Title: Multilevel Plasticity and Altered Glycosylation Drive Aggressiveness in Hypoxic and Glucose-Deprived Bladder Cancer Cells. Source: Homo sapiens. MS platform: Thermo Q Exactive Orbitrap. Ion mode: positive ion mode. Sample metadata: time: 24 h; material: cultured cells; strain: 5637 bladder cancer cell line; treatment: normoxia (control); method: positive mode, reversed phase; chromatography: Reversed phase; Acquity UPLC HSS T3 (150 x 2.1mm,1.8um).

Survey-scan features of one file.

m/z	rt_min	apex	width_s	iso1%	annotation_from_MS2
304.8946	0.75	6.4e5	5	-
136.0734	0.75	5.9e5	8	-
288.9220	0.75	5.8e5	5	-
239.1617	0.75	4.2e5	7	-
440.8694	0.75	3.8e5	5	-
242.9254	0.77	8.5e6	4	-
106.9509	0.77	1.3e6	4	-
206.0553	0.79	1.4e7	4	5
105.1107	0.79	7.9e6	9	2
222.0292	0.79	3.5e6	4	-
219.0266	0.79	1.7e6	4	-
104.0788	0.79	1.2e6	6	-
104.1355	0.79	1.1e6	9	-
104.1128	0.79	1.1e6	4	-
104.1184	0.79	6.7e5	4	-
177.0247	0.79	5.4e5	5	-
150.0139	0.79	5.3e5	4	-
150.1125	0.79	4.7e5	5	-
146.9818	0.79	3.7e5	5	-
203.0526	0.82	7.1e6	5	7
162.1125	0.82	7.1e6	9	7	C7H16NO3+
90.0556	0.82	3.5e6	6	-
164.9301	0.82	1.3e6	6	-
170.0424	0.82	1.1e6	5	-
192.0243	0.82	1.1e6	4	-
120.0658	0.82	9.7e5	6	-
104.0794	0.82	9.4e5	5	-
169.9859	0.82	9.2e5	4	-
155.0427	0.82	9.1e5	5	-
104.1011	0.82	9.1e5	5	-
104.0713	0.82	8.3e5	8	-
178.0087	0.82	7.9e5	5	-
180.9039	0.82	7.8e5	6	-
104.1107	0.82	7.3e5	5	-
133.0608	0.82	7.2e5	8	-
80.9485	0.82	6.6e5	5	-
104.1367	0.82	6.5e5	4	-
102.0555	0.82	5.6e5	8	-
87.0447	0.82	4.8e5	13	-
96.9223	0.82	4.5e5	5	-
106.0502	0.82	4.4e5	8	-
137.0709	0.82	3.8e5	10	-
86.0607	0.82	3.7e5	6	-
156.0267	0.82	3.7e5	5	-
132.0768	0.84	8.7e7	8	4
184.0734	0.84	4.4e7	6	6
148.0604	0.84	8.0e6	8	5	glutamic acid, C5H9NO4 [M+H]+
130.0501	0.84	3.6e6	8	-
134.0448	0.84	1.9e6	8	-
142.9481	0.84	1.6e6	12	-
126.0221	0.84	1.5e6	6	-
146.1175	0.84	1.4e6	6	-	C7H16NO2+
133.0739	0.84	9.8e5	12	-
170.0326	0.84	7.0e5	5	-
136.0480	0.84	6.7e5	4	-
154.0586	0.84	6.4e5	4	-
326.0139	0.84	5.9e5	5	-
104.1111	0.84	5.8e5	9	-
114.0666	0.84	5.7e5	12	-
262.9068	0.84	3.7e5	5	-
116.0709	0.86	2.3e7	6	6	C5H9NO2 [M+H]+
98.9847	0.86	2.6e6	9	-
332.5616	0.86	7.7e5	4	-
664.1153	0.86	6.4e5	5	-
104.1141	0.86	4.6e5	6	-
70.0659	0.86	4.6e5	4	-
104.1348	0.86	4.4e5	8	-
249.1557	0.86	4.0e5	6	-
137.0458	0.88	6.3e7	5	4
308.0909	0.88	3.6e7	4	11
118.0865	0.88	8.9e6	8	5
330.0728	0.88	7.8e6	4	11
348.0701	0.88	7.5e6	5	9
159.0278	0.88	6.3e6	5	-
123.0555	0.88	3.2e6	10	7	C6H6N2O [M+H]+
204.1231	0.88	2.9e6	4	-
182.0813	0.88	2.9e6	4	-
122.0967	0.88	2.8e6	5	-
160.1332	0.88	2.8e6	4	-
175.0017	0.88	2.3e6	5	-
346.0470	0.88	2.2e6	4	-
307.0438	0.88	1.7e6	4	-
291.0698	0.88	1.7e6	4	-
134.0271	0.88	1.4e6	4	-
364.0650	0.88	1.3e6	4	-
136.0618	0.88	1.3e6	5	-
202.1802	0.88	1.2e6	4	-
230.1863	0.88	1.1e6	4	-
269.0879	0.88	1.1e6	4	-
268.1040	0.88	9.7e5	4	-
136.0757	0.88	9.6e5	5	-
130.0864	0.88	9.3e5	5	-
72.0815	0.88	8.7e5	4	-
352.0547	0.88	8.2e5	4	-
163.1229	0.88	6.6e5	5	-
162.0761	0.88	6.6e5	5	-
349.0546	0.88	5.5e5	4	-
179.0486	0.88	5.0e5	4	-
258.1101	0.88	4.2e5	9	-
368.0290	0.88	4.0e5	4	-
